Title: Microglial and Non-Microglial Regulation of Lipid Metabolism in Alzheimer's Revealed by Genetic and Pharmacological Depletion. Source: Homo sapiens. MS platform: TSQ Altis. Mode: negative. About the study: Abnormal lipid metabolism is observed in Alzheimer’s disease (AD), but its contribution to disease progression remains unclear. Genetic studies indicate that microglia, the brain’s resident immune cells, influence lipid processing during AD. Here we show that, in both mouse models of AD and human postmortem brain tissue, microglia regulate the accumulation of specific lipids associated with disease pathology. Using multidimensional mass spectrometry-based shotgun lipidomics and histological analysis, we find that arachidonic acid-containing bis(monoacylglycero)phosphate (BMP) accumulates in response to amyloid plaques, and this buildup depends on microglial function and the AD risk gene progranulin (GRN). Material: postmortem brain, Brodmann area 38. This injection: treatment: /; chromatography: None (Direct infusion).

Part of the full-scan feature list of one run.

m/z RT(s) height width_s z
707.4 22 6.6e4 23 -
627.1 22 6.6e4 12 -
697.4 22 6.2e4 17 -
870.9 22 5.8e4 21 -
913.5 22 5.2e4 16 -
952.2 22 5.2e4 18 -
941.5 22 5.2e4 26 -
992.2 22 4.9e4 9 -
977.6 22 4.6e4 19 -
961.0 22 3.8e4 10 -
716.5 22 2.0e5 46 -
700.5 22 2.0e5 14 -
736.0 22 9.7e4 18 -
715.1 22 8.8e4 8 -
604.8 22 7.6e4 10 -
667.3 22 6.3e4 14 -
950.5 22 6.1e4 11 1
926.4 22 4.8e4 27 -
957.3 22 4.6e4 11 -
983.2 22 2.9e4 15 -
972.1 22 2.9e4 8 -
988.0 22 2.9e4 30 -
687.5 23 8.2e5 46 -
788.6 23 3.3e5 46 -
841.6 23 2.6e5 47 -
619.3 23 1.0e5 19 -
631.2 23 8.7e4 22 -
629.9 23 8.1e4 19 -
734.0 23 6.9e4 24 -
639.6 23 6.9e4 24 -
896.7 23 6.4e4 7 -
644.7 23 6.1e4 12 -
938.3 23 3.4e4 8 -
738.8 24 1.8e5 6 -
727.2 24 1.4e5 6 -
781.6 24 1.4e5 27 -
714.6 24 1.0e5 14 -
608.9 24 8.8e4 12 -
614.9 24 7.1e4 6 -
641.1 24 6.7e4 34 -
947.0 24 5.3e4 4 1
775.6 25 7.1e5 46 -
776.6 25 6.4e5 46 -
846.6 25 1.2e5 47 1
728.0 25 1.1e5 6 -
880.7 25 7.2e4 26 1
917.6 25 7.0e4 46 -
960.2 25 5.6e4 14 -
997.9 25 4.3e4 30 -
932.0 25 4.2e4 5 -
833.6 26 3.7e5 47 -
675.6 26 9.1e4 16 -
785.6 26 8.9e4 35 -
813.5 26 8.1e4 51 -
659.8 26 6.9e4 22 -
920.7 26 6.9e4 20 -
667.6 26 5.9e4 14 -
981.5 26 5.4e4 20 -
911.0 26 5.1e4 6 -
993.9 26 4.0e4 5 -
693.5 26 3.6e5 46 -
789.6 26 1.9e5 25 -
665.1 26 8.8e4 5 -
831.4 26 8.2e4 30 -
666.1 26 8.1e4 10 -
666.9 26 8.0e4 6 -
829.4 26 7.6e4 14 -
761.3 26 7.4e4 6 -
691.3 26 7.0e4 22 -
757.1 26 6.7e4 35 -
873.8 26 6.5e4 6 -
934.8 26 5.7e4 10 -
980.4 26 4.4e4 18 -
966.2 26 3.8e4 10 -
970.9 26 3.4e4 4 -
834.6 27 1.1e6 47 -
836.6 27 4.1e5 47 -
683.1 27 9.9e4 14 -
703.9 27 9.5e4 8 -
856.5 27 8.8e4 15 -
626.6 27 8.4e4 6 -
787.4 27 8.3e4 13 -
661.4 27 7.3e4 18 -
697.1 27 7.3e4 13 -
713.7 27 6.6e4 4 -
640.6 27 6.0e4 22 -
867.8 27 5.4e4 15 -
871.6 27 5.3e4 12 -
874.4 27 4.4e4 11 -
982.1 27 4.3e4 6 -
976.3 27 3.9e4 14 -
726.5 28 3.1e5 22 -
730.5 28 1.2e5 30 -
672.3 28 9.0e4 25 -
718.1 28 8.0e4 6 -
664.6 28 7.6e4 6 -
904.5 28 7.0e4 16 -
627.6 28 6.4e4 6 -
903.6 28 5.7e4 9 -
899.7 28 5.7e4 17 -
